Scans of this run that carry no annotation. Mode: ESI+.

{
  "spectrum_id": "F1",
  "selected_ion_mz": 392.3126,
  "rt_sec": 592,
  "ms2": [[150.0268, 9], [167.0305, 8], [169.9574, 9], [175.9167, 14], [195.0188, 8], [214.9301, 8], [215.0673, 11], [229.9264, 9], [230.9536, 8], [240.8418, 8], [277.1138, 8], [281.1038, 7], [302.9274, 10], [313.8489, 9], [320.9830, 8], [321.9393, 9], [326.9833, 8], [342.4204, 10], [344.3936, 10], [346.9097, 8], [348.9998, 8], [350.1943, 11], [360.0089, 9], [368.3912, 9], [370.0280, 9], [381.2758, 7], [390.2955, 10], [392.3098, 100]]
}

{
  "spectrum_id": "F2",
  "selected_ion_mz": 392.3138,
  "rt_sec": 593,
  "ms2": [[168.9314, 17], [222.1854, 10], [243.8935, 8], [243.9370, 12], [250.1305, 12], [256.9022, 14], [257.1415, 12], [274.9709, 9], [284.8633, 12], [298.0043, 15], [300.9146, 13], [316.9414, 8], [324.8524, 15], [326.9255, 12], [334.9120, 20], [338.0663, 16], [340.0049, 12], [350.9468, 11], [352.1297, 8], [355.0675, 16], [358.0288, 17], [359.0425, 10], [362.2514, 14], [362.3120, 13], [365.1930, 15], [369.1623, 14], [390.2958, 36], [392.3148, 100]]
}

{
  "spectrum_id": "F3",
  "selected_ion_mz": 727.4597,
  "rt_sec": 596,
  "ms2": [[260.9535, 11], [338.2238, 8], [351.1520, 11], [356.8813, 11], [357.1483, 11], [391.1868, 11], [416.8785, 9], [418.9087, 9], [448.8814, 10], [464.9489, 11], [479.2447, 9], [487.8531, 37], [508.1086, 10], [533.3167, 11], [549.8605, 12], [550.3086, 11], [555.8080, 8], [557.1931, 7], [590.5588, 8], [614.7816, 8], [640.0300, 8], [642.1111, 11], [644.2310, 7], [655.3515, 7], [660.5075, 10], [670.9935, 8], [725.5817, 9], [727.4623, 100]]
}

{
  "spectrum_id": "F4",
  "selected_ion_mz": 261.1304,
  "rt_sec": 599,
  "ms2": [[125.9195, 2], [136.0004, 3], [140.9087, 6], [165.1580, 6], [203.1365, 5], [204.1476, 6], [207.1100, 7], [214.9213, 5], [218.9607, 4], [235.8885, 5], [236.9810, 7], [239.7958, 3], [243.1979, 4], [244.0428, 6], [259.1113, 5], [259.2820, 16], [261.1288, 100]]
}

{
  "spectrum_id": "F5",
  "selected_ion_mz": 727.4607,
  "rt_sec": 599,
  "ms2": [[133.9818, 7], [135.0066, 6], [220.9353, 4], [227.1253, 5], [268.9713, 3], [336.9184, 5], [353.8311, 5], [388.2754, 5], [392.9010, 7], [400.9819, 4], [449.3622, 5], [507.8125, 6], [512.7805, 5], [518.1938, 6], [547.1849, 5], [572.1849, 7], [573.1469, 4], [587.8920, 5], [596.2990, 5], [599.7936, 4], [641.3387, 4], [651.7593, 5], [690.8575, 4], [719.7040, 5], [719.9016, 4], [723.5374, 4], [725.5654, 8], [727.4597, 100]]
}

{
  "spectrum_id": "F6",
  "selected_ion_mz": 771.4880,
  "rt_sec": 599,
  "ms2": [[135.0043, 5], [189.0424, 6], [226.9394, 6], [257.1320, 6], [336.8782, 5], [346.9429, 8], [350.8537, 6], [408.2358, 7], [419.2305, 7], [469.9058, 5], [471.9184, 4], [489.2343, 5], [519.9213, 5], [557.1132, 5], [584.8173, 5], [621.8088, 5], [624.1584, 7], [634.8844, 5], [641.2136, 6], [660.8041, 4], [663.9491, 10], [665.1137, 5], [669.3395, 6], [670.9882, 8], [709.8710, 5], [751.5392, 5], [769.5802, 7], [771.4860, 100]]
}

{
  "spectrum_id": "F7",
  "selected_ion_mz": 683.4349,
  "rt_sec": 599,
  "ms2": [[158.9661, 7], [162.0929, 6], [236.8861, 6], [288.1498, 7], [338.8573, 9], [341.0002, 7], [349.1447, 5], [372.1825, 7], [507.9202, 8], [518.9642, 9], [530.2325, 7], [540.9642, 6], [554.1998, 8], [572.8944, 8], [597.8747, 6], [598.3237, 8], [600.9152, 7], [605.1721, 6], [616.1887, 9], [616.8262, 6], [630.9489, 9], [634.1976, 7], [634.8092, 6], [640.8609, 8], [644.0162, 6], [665.1702, 7], [681.2554, 6], [683.4294, 100]]
}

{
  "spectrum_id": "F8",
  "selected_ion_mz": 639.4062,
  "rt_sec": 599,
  "ms2": [[150.1438, 7], [204.9674, 6], [244.1236, 7], [312.0603, 7], [312.8377, 7], [316.9592, 7], [328.2265, 6], [331.1712, 7], [332.9373, 6], [364.2771, 5], [374.3858, 10], [390.8719, 6], [391.1828, 10], [412.1134, 7], [412.9097, 6], [436.1959, 6], [471.8665, 7], [537.0875, 6], [553.2819, 6], [554.2888, 5], [561.3726, 6], [574.0240, 7], [589.6836, 5], [617.7559, 6], [621.0051, 6], [631.0139, 6], [633.9069, 8], [639.4066, 100]]
}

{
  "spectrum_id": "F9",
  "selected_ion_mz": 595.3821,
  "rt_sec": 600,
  "ms2": [[142.0545, 13], [170.1539, 20], [198.1803, 28], [199.0892, 10], [268.9288, 10], [287.1461, 16], [303.1317, 8], [314.8828, 8], [327.2279, 10], [334.8138, 9], [334.8867, 9], [347.3657, 9], [367.3240, 14], [371.9292, 13], [375.2027, 12], [442.9346, 9], [446.7694, 8], [458.9304, 10], [485.2935, 13], [489.0972, 8], [495.2084, 14], [507.2207, 9], [508.9793, 10], [509.2352, 8], [532.2968, 9], [534.7654, 8], [582.2500, 11], [595.3799, 100]]
}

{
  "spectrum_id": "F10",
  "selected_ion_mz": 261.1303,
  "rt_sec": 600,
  "ms2": [[159.9991, 6], [184.9899, 3], [193.9529, 6], [199.9354, 6], [200.1015, 7], [203.1366, 7], [209.9408, 7], [223.1804, 5], [231.0352, 3], [236.1178, 11], [241.0549, 6], [257.9210, 7], [259.2459, 7], [259.2795, 14], [261.1294, 100]]
}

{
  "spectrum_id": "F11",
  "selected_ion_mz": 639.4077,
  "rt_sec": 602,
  "ms2": [[134.9973, 4], [139.0720, 3], [188.0641, 4], [207.1787, 3], [244.1236, 4], [250.0865, 3], [251.1672, 5], [256.1851, 3], [287.1555, 3], [294.9785, 3], [327.2331, 6], [337.2618, 4], [338.9562, 3], [352.8771, 5], [369.9015, 3], [411.0636, 4], [416.9556, 3], [450.9710, 3], [485.1313, 3], [485.8681, 4], [509.8911, 3], [541.3809, 5], [541.8395, 3], [553.3041, 6], [554.2952, 5], [597.2276, 4], [625.4817, 3], [639.4072, 100]]
}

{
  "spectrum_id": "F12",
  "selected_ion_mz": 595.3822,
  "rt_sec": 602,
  "ms2": [[134.9973, 7], [141.0860, 5], [170.1507, 5], [171.0619, 7], [198.1843, 16], [210.1167, 5], [214.1134, 5], [215.0864, 5], [271.1523, 8], [281.9585, 5], [294.9545, 8], [328.1286, 5], [338.1762, 5], [349.1856, 5], [375.2026, 6], [434.6800, 6], [459.9201, 7], [469.9316, 5], [478.0559, 5], [482.8502, 6], [509.2750, 5], [511.9245, 5], [512.8976, 6], [527.8887, 6], [542.2704, 5], [566.7895, 6], [590.2105, 5], [595.3774, 100]]
}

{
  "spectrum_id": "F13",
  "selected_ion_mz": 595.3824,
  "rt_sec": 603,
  "ms2": [[123.1168, 4], [170.1546, 4], [190.9243, 4], [198.1821, 7], [199.0976, 4], [227.1283, 4], [243.1172, 3], [260.1150, 4], [293.9471, 3], [304.9606, 3], [328.8789, 3], [342.9582, 3], [345.9649, 6], [347.1802, 4], [367.3394, 5], [375.8351, 3], [435.8260, 4], [460.8638, 5], [470.2250, 4], [481.8667, 3], [503.7618, 6], [509.2776, 11], [510.2822, 4], [510.9613, 4], [520.1165, 3], [590.5393, 4], [593.2758, 5], [595.3795, 100]]
}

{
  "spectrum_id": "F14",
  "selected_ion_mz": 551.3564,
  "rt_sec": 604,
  "ms2": [[127.0334, 5], [155.0647, 4], [169.0815, 5], [183.1106, 6], [198.9656, 4], [199.0948, 4], [207.9987, 4], [273.8895, 5], [287.1382, 5], [299.0566, 4], [317.7711, 5], [350.1121, 4], [358.8917, 4], [378.8195, 4], [388.9422, 5], [389.2916, 6], [400.1652, 4], [425.2232, 8], [430.1234, 4], [434.9247, 4], [448.9192, 4], [461.0731, 6], [464.3138, 4], [465.2476, 15], [466.2456, 8], [487.9012, 5], [548.4890, 4], [551.3522, 100]]
}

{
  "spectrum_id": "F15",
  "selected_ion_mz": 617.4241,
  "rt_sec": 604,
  "ms2": [[133.0812, 36], [165.0889, 19], [236.1361, 21], [245.9367, 24], [247.2086, 31], [248.9233, 25], [269.9971, 20], [317.2462, 27], [319.1669, 27], [346.2722, 25], [371.2308, 24], [373.9699, 21], [393.9707, 50], [416.0863, 20], [455.9719, 24], [456.0016, 26], [477.9861, 31], [478.9613, 26], [532.7421, 23], [540.0034, 100], [541.3066, 23], [557.1595, 95], [557.9589, 23], [558.0150, 28], [558.1643, 81], [563.4066, 21], [573.3947, 25], [617.4304, 20]]
}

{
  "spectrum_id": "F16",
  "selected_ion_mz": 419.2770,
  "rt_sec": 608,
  "ms2": [[149.0167, 9], [153.9055, 6], [160.8939, 8], [176.9872, 8], [204.9217, 7], [212.0916, 14], [217.8517, 7], [240.8353, 8], [247.0834, 14], [257.0776, 7], [258.8824, 13], [269.8760, 13], [276.9313, 8], [290.8839, 10], [294.0424, 9], [301.9200, 8], [304.1997, 5], [339.2162, 8], [346.8500, 7], [355.1236, 13], [364.2654, 10], [381.1355, 10], [398.2603, 9], [399.3135, 8], [407.8737, 12], [408.6619, 10], [415.8831, 11], [419.2759, 100]]
}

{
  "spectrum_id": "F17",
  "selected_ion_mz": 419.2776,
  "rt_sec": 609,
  "ms2": [[150.0195, 7], [155.0682, 7], [184.0625, 5], [238.0699, 6], [238.9336, 7], [251.0095, 4], [267.0554, 5], [290.9791, 7], [293.1359, 5], [328.9113, 8], [333.1764, 7], [334.1586, 6], [337.1047, 7], [347.8777, 6], [350.1867, 5], [350.8910, 6], [350.9581, 5], [351.4280, 10], [354.8051, 5], [357.8820, 8], [359.1595, 5], [371.7487, 7], [372.8086, 7], [379.9671, 7], [401.1852, 6], [405.3857, 4], [415.8834, 6], [419.2758, 100]]
}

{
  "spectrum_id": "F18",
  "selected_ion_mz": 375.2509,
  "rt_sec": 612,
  "ms2": [[159.0440, 9], [168.9212, 10], [180.9251, 8], [192.1528, 4], [194.9354, 11], [216.9041, 9], [221.9453, 12], [230.0260, 8], [243.9683, 11], [274.9183, 7], [285.2096, 6], [291.9171, 10], [294.8932, 6], [308.9462, 10], [313.1970, 6], [314.8405, 6], [329.8796, 4], [331.1134, 8], [331.2003, 10], [332.8721, 5], [335.9146, 7], [346.9875, 9], [365.3987, 8], [365.7184, 6], [373.2393, 8], [375.2509, 100]]
}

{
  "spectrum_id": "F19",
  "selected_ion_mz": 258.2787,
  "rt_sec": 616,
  "ms2": [[143.9012, 10], [149.0412, 10], [158.9611, 13], [174.8966, 10], [186.9876, 8], [188.9139, 9], [204.9333, 9], [234.9481, 8], [236.1240, 13], [238.0209, 14], [252.9336, 7], [256.2623, 8], [258.2784, 100]]
}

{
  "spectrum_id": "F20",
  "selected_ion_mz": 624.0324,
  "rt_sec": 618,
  "ms2": [[245.9314, 2], [269.9405, 3], [289.9386, 3], [309.9481, 2], [331.9497, 3], [349.9653, 2], [351.9564, 2], [371.9699, 2], [393.9726, 4], [413.9724, 3], [415.9718, 3], [455.9844, 3], [475.9970, 5], [477.9865, 7], [540.0030, 11], [541.0023, 3], [558.0133, 4], [622.0291, 100], [624.0275, 2]]
}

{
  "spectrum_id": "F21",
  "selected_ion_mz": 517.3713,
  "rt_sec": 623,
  "ms2": [[129.0068, 8], [143.0145, 10], [239.1244, 6], [259.9161, 9], [286.3164, 12], [288.0027, 9], [304.9467, 7], [311.2873, 6], [313.0068, 10], [322.0428, 7], [322.0857, 12], [327.2244, 9], [346.2094, 10], [361.0404, 16], [385.1835, 8], [397.1672, 11], [401.1813, 11], [443.3956, 10], [452.2357, 11], [452.8175, 14], [454.9654, 13], [458.8239, 8], [459.8988, 9], [468.2937, 13], [475.8697, 6], [491.9807, 6], [492.1220, 7], [517.3702, 100]]
}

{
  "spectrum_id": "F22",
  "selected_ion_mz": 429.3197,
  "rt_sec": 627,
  "ms2": [[130.9969, 9], [162.9531, 11], [193.1584, 8], [230.8962, 7], [252.8577, 6], [264.2594, 8], [273.9161, 10], [284.8636, 7], [288.9527, 8], [293.0096, 8], [297.9290, 9], [302.8721, 6], [305.1241, 9], [311.2945, 8], [351.0590, 6], [366.6514, 8], [369.2360, 6], [382.2402, 8], [383.0344, 10], [384.2078, 6], [385.1836, 8], [407.1872, 8], [409.9630, 7], [427.3380, 8], [429.3156, 100]]
}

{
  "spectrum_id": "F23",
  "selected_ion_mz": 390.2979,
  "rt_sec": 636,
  "ms2": [[131.0015, 5], [143.9920, 4], [149.0243, 4], [151.1307, 3], [200.8680, 3], [202.9778, 3], [212.9361, 3], [214.9681, 4], [216.9804, 6], [243.9341, 5], [255.2113, 4], [262.9345, 3], [271.9302, 4], [299.0822, 5], [317.8387, 6], [321.8893, 3], [329.2312, 4], [332.0593, 4], [333.9078, 4], [339.1140, 5], [348.0048, 6], [348.9924, 4], [349.1039, 3], [351.0254, 5], [366.2361, 4], [388.1657, 4], [388.2403, 5], [390.2973, 100]]
}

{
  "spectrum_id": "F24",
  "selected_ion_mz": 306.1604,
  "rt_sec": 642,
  "ms2": [[107.9659, 48], [133.0619, 74], [151.1502, 100], [161.9637, 78], [177.1674, 60], [184.9763, 96], [192.9232, 55], [202.8728, 48], [212.9447, 64], [217.0418, 73], [229.8509, 88], [245.1821, 47], [248.8826, 88], [248.9171, 59], [251.1546, 88], [261.9350, 40], [262.1508, 96], [287.2331, 60], [301.1391, 73], [304.1482, 75], [304.2763, 37], [306.1608, 60]]
}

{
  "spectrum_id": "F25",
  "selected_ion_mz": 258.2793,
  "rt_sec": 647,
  "ms2": [[127.0073, 15], [132.9632, 11], [133.0505, 10], [158.9235, 12], [192.9067, 6], [199.0275, 12], [214.9097, 8], [233.1061, 12], [237.1068, 5], [256.2648, 11], [258.2794, 100]]
}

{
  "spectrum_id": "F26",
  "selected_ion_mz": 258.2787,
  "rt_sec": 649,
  "ms2": [[118.8809, 9], [155.1774, 8], [166.9019, 11], [167.0537, 10], [174.9941, 15], [176.1227, 9], [186.1287, 12], [201.8622, 10], [211.0209, 7], [214.9302, 11], [239.1461, 11], [240.2616, 13], [240.2831, 9], [256.1598, 9], [256.2745, 10], [256.7239, 5], [258.2788, 100]]
}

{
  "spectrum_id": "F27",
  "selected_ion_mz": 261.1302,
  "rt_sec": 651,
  "ms2": [[86.1039, 8], [102.9649, 7], [105.0657, 5], [133.9703, 8], [158.9260, 5], [161.8928, 6], [171.1088, 8], [181.9062, 6], [203.1423, 6], [217.1504, 8], [219.1287, 3], [222.0195, 7], [237.9011, 7], [248.1046, 8], [257.1066, 4], [258.2887, 5], [259.0922, 4], [259.2914, 8], [261.1299, 100]]
}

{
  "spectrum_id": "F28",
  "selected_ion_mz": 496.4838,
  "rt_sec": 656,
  "ms2": [[137.0214, 7], [142.1609, 18], [142.1804, 8], [156.1707, 9], [178.0535, 11], [184.1676, 29], [189.9659, 11], [190.9217, 7], [213.1895, 26], [227.2122, 40], [228.2066, 9], [242.2771, 9], [325.3208, 38], [326.3327, 8], [326.9799, 7], [330.9687, 8], [355.0267, 7], [355.2180, 8], [396.8165, 7], [435.7516, 9], [440.1122, 10], [450.8109, 11], [460.7788, 10], [462.7418, 7], [472.0182, 14], [493.8944, 8], [494.5672, 46], [496.4800, 100]]
}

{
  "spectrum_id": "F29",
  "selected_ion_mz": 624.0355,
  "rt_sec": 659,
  "ms2": [[233.0089, 2], [274.9282, 3], [289.9394, 3], [289.9663, 3], [291.9416, 2], [311.9417, 4], [329.9550, 4], [331.9537, 5], [331.9904, 2], [351.9641, 10], [353.9549, 4], [354.9605, 2], [393.9717, 8], [395.9647, 3], [413.9716, 4], [415.9776, 3], [455.9879, 10], [457.9819, 4], [475.9918, 7], [476.9904, 2], [477.9917, 6], [494.0092, 3], [509.9274, 2], [540.0037, 17], [541.0123, 3], [558.0128, 9], [622.0284, 100], [624.0299, 3]]
}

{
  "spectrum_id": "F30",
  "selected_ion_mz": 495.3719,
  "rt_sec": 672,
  "ms2": [[97.0621, 10], [109.1042, 9], [210.1918, 11], [229.2131, 16], [257.2087, 12], [266.1956, 14], [266.2690, 13], [267.1579, 54], [268.1951, 11], [275.1983, 11], [284.1988, 9], [285.1731, 100], [286.1772, 22], [289.1590, 9], [303.1826, 52], [304.1849, 30], [362.2892, 10], [362.3956, 11], [362.7994, 13], [363.3434, 11], [371.2958, 22], [371.7948, 42], [372.3094, 11], [380.3033, 31], [380.8128, 18], [381.3018, 10], [423.2336, 9], [495.3683, 31]]
}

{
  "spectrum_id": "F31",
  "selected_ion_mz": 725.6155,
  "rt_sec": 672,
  "ms2": [[211.2029, 5], [267.1634, 4], [268.1655, 4], [269.1523, 3], [285.1741, 8], [285.2163, 3], [286.1710, 2], [287.1742, 3], [303.1830, 12], [304.1855, 7], [358.2174, 2], [374.3015, 100], [375.3024, 23], [375.3724, 3], [376.3144, 6], [377.3266, 3], [403.1010, 5], [419.1247, 3], [495.3679, 11], [496.3681, 5], [498.3892, 4], [531.3948, 4], [542.4866, 3], [557.8699, 3], [562.8875, 3], [664.4725, 2], [672.6288, 3], [723.5120, 3]]
}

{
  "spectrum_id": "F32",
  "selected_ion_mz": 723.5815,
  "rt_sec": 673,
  "ms2": [[164.9279, 8], [267.1583, 17], [269.1934, 8], [285.1706, 26], [303.1824, 33], [305.1762, 6], [321.1934, 8], [361.8162, 6], [367.0745, 7], [374.3005, 100], [375.3079, 26], [376.2946, 9], [393.7497, 7], [406.9462, 8], [473.3637, 8], [474.7416, 8], [495.3751, 35], [495.6870, 9], [496.3676, 8], [513.3879, 13], [514.4224, 8], [542.4510, 9], [644.0089, 7], [676.3607, 7], [678.1787, 7], [687.9576, 8], [698.3743, 7], [720.5641, 7]]
}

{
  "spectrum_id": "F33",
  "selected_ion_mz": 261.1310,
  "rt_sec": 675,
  "ms2": [[143.9993, 3], [161.0786, 4], [180.9466, 3], [203.1436, 5], [222.1709, 3], [229.9357, 3], [248.9645, 5], [259.2798, 11], [261.1292, 100]]
}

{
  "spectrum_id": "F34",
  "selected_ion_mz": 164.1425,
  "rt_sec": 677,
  "ms2": [[120.0796, 11], [121.0871, 11], [123.0728, 5], [128.9368, 11], [132.0881, 6], [134.0951, 21], [135.1046, 31], [136.1074, 12], [137.1100, 9], [148.1119, 9], [149.1170, 13], [157.1946, 10], [164.1408, 100]]
}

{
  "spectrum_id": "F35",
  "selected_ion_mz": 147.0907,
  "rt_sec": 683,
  "ms2": [[105.9510, 6], [106.0035, 12], [106.0575, 15], [117.0716, 11], [118.0665, 13], [122.0945, 10], [124.0192, 17], [131.9614, 14], [133.9543, 9], [134.0949, 13], [135.1032, 100], [136.0819, 9], [136.1097, 13], [137.1450, 8], [147.0883, 12]]
}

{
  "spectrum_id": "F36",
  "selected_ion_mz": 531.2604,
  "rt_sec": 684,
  "ms2": [[145.9931, 6], [173.0763, 11], [183.0462, 7], [211.8978, 9], [232.9300, 5], [282.0758, 7], [319.1068, 6], [321.2079, 5], [328.8828, 6], [354.7830, 6], [375.1740, 11], [376.1810, 6], [394.9119, 7], [431.2256, 16], [432.2352, 7], [434.9128, 4], [437.1653, 6], [452.9770, 6], [461.5353, 6], [462.7290, 7], [486.3161, 8], [488.0645, 7], [488.3081, 17], [489.3196, 5], [516.2389, 5], [517.7775, 8], [529.3351, 6], [531.2625, 100]]
}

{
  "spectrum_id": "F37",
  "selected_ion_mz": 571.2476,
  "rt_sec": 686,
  "ms2": [[204.8878, 8], [316.9737, 7], [342.8885, 8], [432.9104, 9], [435.9012, 7], [469.1601, 7], [485.1493, 10], [491.5573, 7], [494.7395, 7], [504.9869, 7], [506.2086, 8], [510.2621, 10], [525.2436, 14], [527.2126, 8], [531.1132, 12], [531.2588, 100], [532.2637, 68], [532.5682, 8], [533.2690, 16], [543.2515, 13], [544.2560, 17], [548.2706, 8], [549.2621, 18], [550.2809, 9], [561.2505, 12], [562.2653, 8], [569.3182, 8], [571.2495, 32]]
}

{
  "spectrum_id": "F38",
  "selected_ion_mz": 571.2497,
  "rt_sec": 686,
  "ms2": [[184.8844, 8], [310.1999, 7], [329.2473, 8], [343.1022, 7], [361.1087, 8], [409.1655, 8], [413.1405, 9], [426.8362, 7], [430.8381, 10], [443.1360, 9], [472.1910, 8], [474.8762, 7], [491.8661, 7], [498.1938, 8], [509.2578, 9], [510.2788, 6], [525.2429, 9], [526.2406, 13], [530.3566, 7], [531.1865, 8], [531.2557, 100], [532.2605, 60], [533.2692, 13], [543.2429, 12], [549.2677, 8], [561.2591, 17], [562.2593, 17], [571.2526, 16]]
}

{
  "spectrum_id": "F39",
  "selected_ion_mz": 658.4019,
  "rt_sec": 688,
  "ms2": [[136.1027, 13], [150.1268, 26], [226.1907, 11], [374.8793, 12], [403.1413, 12], [453.2482, 10], [463.1573, 13], [487.2778, 10], [507.7323, 11], [509.2770, 100], [510.2823, 25], [511.2881, 21], [512.2763, 9], [519.8129, 17], [531.2595, 26], [532.2465, 10], [532.2973, 11], [546.7805, 9], [558.1725, 10], [563.8420, 12], [567.8757, 13], [577.2620, 12], [599.2484, 10], [600.2451, 9], [616.1665, 38], [617.1794, 9], [618.2908, 11], [619.8506, 11]]
}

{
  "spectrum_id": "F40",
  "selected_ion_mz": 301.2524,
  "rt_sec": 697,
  "ms2": [[117.0651, 18], [136.9328, 24], [136.9957, 12], [146.9324, 17], [178.8883, 14], [217.9695, 21], [220.0991, 21], [224.1985, 12], [247.2339, 14], [255.0525, 22], [258.2769, 15], [261.1369, 20], [266.1490, 23], [272.1239, 17], [281.1389, 23], [282.2830, 13], [284.7830, 17], [285.1156, 22], [294.9582, 16], [301.2514, 100]]
}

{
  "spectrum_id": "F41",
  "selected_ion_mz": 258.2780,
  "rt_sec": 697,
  "ms2": [[134.9396, 22], [145.1263, 33], [151.0500, 20], [156.8903, 12], [217.1270, 13], [234.0582, 23], [240.2615, 29], [256.2601, 30], [258.2772, 100]]
}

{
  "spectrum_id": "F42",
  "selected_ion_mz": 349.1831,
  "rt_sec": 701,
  "ms2": [[121.1002, 9], [130.9947, 12], [149.0606, 9], [197.9032, 9], [239.1614, 12], [280.8903, 8], [282.9153, 10], [286.1785, 9], [292.2561, 10], [303.2289, 15], [305.2563, 15], [307.2066, 12], [309.2227, 8], [312.1307, 15], [328.9946, 15], [347.0729, 9], [347.3065, 7], [349.1824, 100]]
}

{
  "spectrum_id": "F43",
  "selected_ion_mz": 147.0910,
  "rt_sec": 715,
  "ms2": [[100.1113, 9], [105.0026, 5], [106.0063, 14], [120.0777, 25], [121.9670, 11], [123.9687, 11], [130.0081, 15], [131.0609, 13], [131.9601, 12], [132.0790, 10], [133.9610, 7], [134.0969, 12], [135.1034, 100], [135.1317, 14], [147.0891, 23]]
}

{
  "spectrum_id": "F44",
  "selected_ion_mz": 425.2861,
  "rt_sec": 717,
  "ms2": [[125.9845, 10], [154.9396, 4], [200.9472, 6], [247.1152, 6], [272.8929, 5], [273.9526, 9], [288.9200, 10], [295.9025, 7], [296.8585, 6], [298.1836, 6], [304.7977, 6], [335.1895, 7], [356.9006, 5], [358.8698, 7], [369.2210, 3], [370.3615, 7], [373.2128, 4], [382.3340, 5], [385.9148, 9], [397.3482, 7], [404.8456, 6], [408.2766, 4], [419.7121, 3], [423.2382, 5], [423.3365, 5], [425.2873, 100]]
}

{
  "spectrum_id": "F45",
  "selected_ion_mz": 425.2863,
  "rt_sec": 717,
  "ms2": [[212.8433, 3], [220.9592, 4], [221.0450, 5], [233.1183, 5], [241.1539, 5], [256.9791, 4], [301.1393, 4], [313.1971, 3], [335.3204, 4], [337.2109, 3], [347.2138, 3], [350.9323, 4], [387.3664, 5], [411.9561, 3], [416.1273, 4], [420.8419, 3], [422.9185, 3], [423.0536, 3], [423.2843, 9], [423.7785, 6], [425.2859, 100]]
}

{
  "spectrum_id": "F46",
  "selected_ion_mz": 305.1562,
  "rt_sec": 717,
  "ms2": [[139.0651, 6], [150.1512, 5], [160.0697, 6], [208.8782, 11], [259.2300, 8], [265.8958, 8], [280.1070, 11], [295.1017, 6], [301.8789, 10], [305.1554, 100]]
}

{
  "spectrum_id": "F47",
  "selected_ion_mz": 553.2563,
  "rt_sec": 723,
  "ms2": [[161.1290, 12], [182.8980, 8], [221.0597, 12], [243.1204, 10], [249.9451, 8], [279.8839, 9], [302.9517, 8], [309.9861, 16], [312.1694, 9], [334.9305, 8], [379.1221, 7], [384.8634, 8], [389.8734, 12], [408.9159, 8], [454.8637, 8], [474.3472, 12], [486.8208, 10], [486.9086, 7], [511.2630, 10], [514.9688, 9], [518.4951, 11], [521.3839, 8], [523.1395, 7], [550.6239, 17], [550.7337, 14], [551.3458, 7], [551.6230, 12], [553.2554, 100]]
}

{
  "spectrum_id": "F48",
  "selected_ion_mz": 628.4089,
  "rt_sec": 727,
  "ms2": [[147.0096, 11], [157.1197, 8], [158.9611, 8], [185.8870, 9], [230.9113, 7], [304.9746, 8], [306.9450, 11], [308.8343, 8], [324.2897, 10], [337.1122, 11], [341.2172, 9], [350.1832, 12], [365.7831, 8], [392.9327, 8], [402.9213, 9], [409.1252, 8], [434.3400, 11], [444.8805, 8], [455.3477, 8], [491.9632, 7], [492.1486, 7], [515.9538, 7], [554.8421, 9], [557.7289, 9], [590.7282, 7], [593.8572, 11], [625.6363, 10], [628.4072, 100]]
}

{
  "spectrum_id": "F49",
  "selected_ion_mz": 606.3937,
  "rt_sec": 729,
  "ms2": [[134.9996, 11], [195.0298, 11], [200.9554, 12], [226.9454, 10], [252.8924, 7], [255.9430, 10], [296.9061, 9], [305.9067, 8], [332.9482, 7], [336.9185, 7], [395.8573, 7], [416.2651, 14], [460.8553, 7], [461.8813, 7], [466.9465, 7], [470.9374, 8], [472.9003, 10], [481.1548, 9], [524.5286, 7], [540.7791, 11], [557.8322, 10], [561.9103, 8], [583.3887, 9], [588.6547, 8], [603.4108, 8], [604.4147, 9], [604.5362, 9], [606.3941, 100]]
}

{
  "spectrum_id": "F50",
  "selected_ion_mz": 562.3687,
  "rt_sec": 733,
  "ms2": [[105.0656, 13], [134.0716, 16], [156.9475, 15], [161.1289, 14], [164.0676, 13], [184.8870, 11], [248.9327, 17], [270.9758, 10], [272.1893, 11], [278.9089, 17], [292.9038, 13], [330.9285, 14], [400.3245, 11], [410.2327, 13], [410.8981, 14], [414.9139, 16], [442.9681, 10], [479.7632, 11], [490.2604, 12], [497.8870, 19], [516.1976, 11], [559.3801, 10], [559.4296, 14], [560.3608, 17], [560.4439, 11], [560.5211, 18], [560.5711, 12], [562.3685, 100]]
}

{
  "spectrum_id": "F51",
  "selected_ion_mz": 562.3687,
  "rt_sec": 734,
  "ms2": [[134.9950, 10], [147.1133, 12], [216.9275, 11], [233.8723, 10], [239.0874, 11], [257.2597, 10], [288.9221, 8], [301.2151, 9], [316.9131, 9], [338.9269, 8], [340.9157, 13], [372.1979, 12], [426.1414, 7], [450.2866, 14], [458.1122, 9], [493.9602, 10], [495.1907, 10], [514.3680, 7], [515.8224, 13], [517.2427, 8], [523.2894, 8], [540.0573, 19], [559.1255, 7], [559.4121, 25], [559.5207, 11], [560.4225, 18], [560.5293, 8], [562.3655, 100]]
}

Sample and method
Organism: Streptococcus infantis
MS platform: maXis
Material: biofilm extract
Study: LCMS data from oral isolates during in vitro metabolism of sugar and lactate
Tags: oral bacteria
Accession: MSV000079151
